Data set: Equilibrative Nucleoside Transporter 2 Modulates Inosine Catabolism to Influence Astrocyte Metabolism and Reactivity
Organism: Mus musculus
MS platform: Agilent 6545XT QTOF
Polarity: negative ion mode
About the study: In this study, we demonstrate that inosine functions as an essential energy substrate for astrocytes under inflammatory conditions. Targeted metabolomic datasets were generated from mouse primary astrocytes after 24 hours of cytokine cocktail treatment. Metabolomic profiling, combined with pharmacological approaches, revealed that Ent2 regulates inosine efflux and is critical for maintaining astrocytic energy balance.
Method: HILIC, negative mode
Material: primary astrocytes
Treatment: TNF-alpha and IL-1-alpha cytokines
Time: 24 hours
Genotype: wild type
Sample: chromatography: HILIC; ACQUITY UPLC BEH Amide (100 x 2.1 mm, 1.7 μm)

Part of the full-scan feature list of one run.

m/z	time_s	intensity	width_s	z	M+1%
463.0	724	6.4e2	2	-	-
451.7	725	4.2e2	3	-	-
62.0	727	3.8e2	5	-	-
147.0	729	1.1e3	93	-	-
463.0	730	7.1e2	5	-	-
451.7	733	3.7e2	9	-	-
98.9	734	2.2e4	58	-	-
463.0	734	5.9e2	5	-	-
100.9	734	6.6e3	53	-	-
85.0	734	5.1e2	60	-	-
83.0	736	1.4e3	55	-	-
463.0	737	5.0e2	9	-	-
469.4	744	4.2e2	5	-	-
467.4	744	3.6e2	9	-	-
463.1	750	4.3e2	8	-	-
469.1	750	3.8e2	9	-	-
73.0	751	4.1e2	9	-	-
66.0	754	1.4e3	80	-	-
99.0	755	3.6e2	10	-	-
234.0	759	1.8e3	87	-	-
73.0	761	4.4e2	2	-	-
463.0	764	4.0e2	10	-	-
190.0	766	5.5e3	133	-	-
463.0	772	4.1e2	10	-	-
462.7	776	3.7e2	2	-	-
99.0	778	3.7e2	14	-	-
80.9	779	4.0e2	57	-	-
73.0	783	4.9e2	121	-	-
78.9	783	4.1e2	62	-	-
147.0	807	7.0e2	18	-	-
83.0	809	4.0e2	8	-	-
69.0	818	4.1e2	38	-	-
99.0	831	5.0e2	94	-	-
157.0	857	3.6e2	14	-	-
99.0	886	3.6e2	25	-	-
73.0	901	3.8e2	27	-	-
157.0	906	4.1e2	65	-	-
69.0	919	3.9e2	10	-	-
73.0	931	3.7e2	25	-	-
